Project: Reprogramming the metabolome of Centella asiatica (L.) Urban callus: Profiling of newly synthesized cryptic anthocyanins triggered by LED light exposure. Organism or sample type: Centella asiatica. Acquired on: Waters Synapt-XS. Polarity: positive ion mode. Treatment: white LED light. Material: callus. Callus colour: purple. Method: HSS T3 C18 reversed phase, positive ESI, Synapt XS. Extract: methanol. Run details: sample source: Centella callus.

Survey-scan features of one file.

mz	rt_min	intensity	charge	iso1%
208.070	2.94	2.3e2	-	-
194.131	2.95	2.2e2	-	-
357.183	2.96	2.8e2	-	-
166.097	2.96	2.3e2	-	-
655.247	2.97	2.2e2	-	-
200.004	2.97	2.9e2	-	-
377.111	2.98	2.3e2	-	-
321.139	2.98	2.3e2	-	-
361.136	2.98	5.9e2	1	22
655.253	2.99	2.7e2	-	-
389.079	2.99	2.5e2	-	-
361.103	2.99	3.4e2	-	-
357.187	3.00	2.1e2	-	-
383.089	3.00	3.1e2	-	-
224.145	3.00	2.2e2	-	-
321.143	3.01	3.0e2	-	-
655.263	3.01	2.4e2	-	-
361.136	3.03	4.4e2	-	-
277.113	3.04	4.7e2	-	-
361.103	3.04	3.1e2	-	-
280.119	3.04	3.0e2	-	-
208.069	3.04	2.3e2	-	-
158.014	3.05	2.8e2	-	-
224.144	3.05	2.6e2	-	-
314.158	3.05	2.6e2	-	-
224.146	3.07	2.7e2	-	-
158.014	3.10	2.9e2	-	-
280.114	3.11	2.2e2	-	-
357.186	3.13	5.0e2	-	-
400.215	3.14	3.2e2	-	-
229.133	3.14	2.3e2	-	-
384.215	3.15	3.0e2	-	-
304.131	3.15	4.9e2	-	-
400.209	3.15	3.7e2	-	-
472.178	3.15	7.2e2	1	29
363.141	3.16	3.2e2	-	-
203.154	3.16	3.4e2	-	-
378.121	3.16	2.1e2	-	-
304.134	3.17	4.3e2	1	30
224.151	3.17	2.3e2	-	-
181.100	3.17	4.0e2	-	-
313.165	3.17	2.5e2	-	-
232.074	3.18	2.8e2	-	-
360.205	3.18	2.2e2	-	-
280.122	3.18	2.4e2	-	-
158.015	3.19	3.1e2	-	-
213.056	3.19	2.2e2	-	-
357.241	3.19	2.8e2	-	-
313.152	3.19	3.0e2	-	-
285.119	3.20	2.6e2	-	-
224.145	3.20	2.6e2	-	-
213.140	3.20	5.7e2	-	-
400.214	3.21	3.0e2	-	-
176.087	3.22	3.4e2	-	-
164.052	3.22	2.5e2	-	-
201.139	3.22	6.8e2	-	-
171.163	3.22	3.4e2	-	-
322.142	3.23	2.4e2	-	-
280.118	3.24	2.9e2	-	-
213.140	3.24	3.8e2	-	-
313.156	3.24	2.7e2	-	-
317.106	3.25	3.5e2	-	-
280.113	3.26	2.6e2	-	-
400.215	3.27	3.6e2	-	-
354.311	3.27	2.6e2	-	-
322.146	3.27	3.1e2	-	-
340.155	3.29	2.4e2	-	-
247.146	3.30	4.6e2	-	-
224.145	3.31	2.9e2	-	-
162.070	3.31	2.4e2	-	-
313.155	3.33	2.7e2	-	-
247.149	3.34	3.9e2	-	-
200.004	3.35	3.8e2	-	-
375.094	3.35	2.8e2	-	-
171.159	3.36	2.6e2	-	-
227.154	3.38	2.9e2	-	-
270.213	3.38	4.2e2	-	-
249.079	3.39	4.5e2	-	-
303.129	3.41	5.1e2	-	-
280.117	3.41	2.9e2	-	-
354.311	3.41	2.3e2	-	-
290.105	3.42	3.2e2	-	-
336.155	3.43	4.9e2	-	-
455.225	3.43	2.4e2	-	-
171.162	3.44	2.4e2	-	-
224.146	3.45	4.5e2	-	-
336.152	3.46	3.9e2	1	23
200.002	3.46	3.7e2	-	-
339.160	3.46	2.4e2	-	-
359.116	3.48	2.8e2	-	-
304.198	3.48	2.2e2	-	-
194.132	3.48	3.3e2	-	-
303.130	3.50	3.5e2	-	-
277.110	3.51	2.3e2	-	-
224.146	3.52	3.5e2	-	-
329.206	3.53	3.9e2	1	32
180.164	3.53	3.2e2	-	-
200.004	3.53	3.6e2	-	-
158.973	3.53	3.5e2	-	-
290.109	3.53	2.2e2	-	-
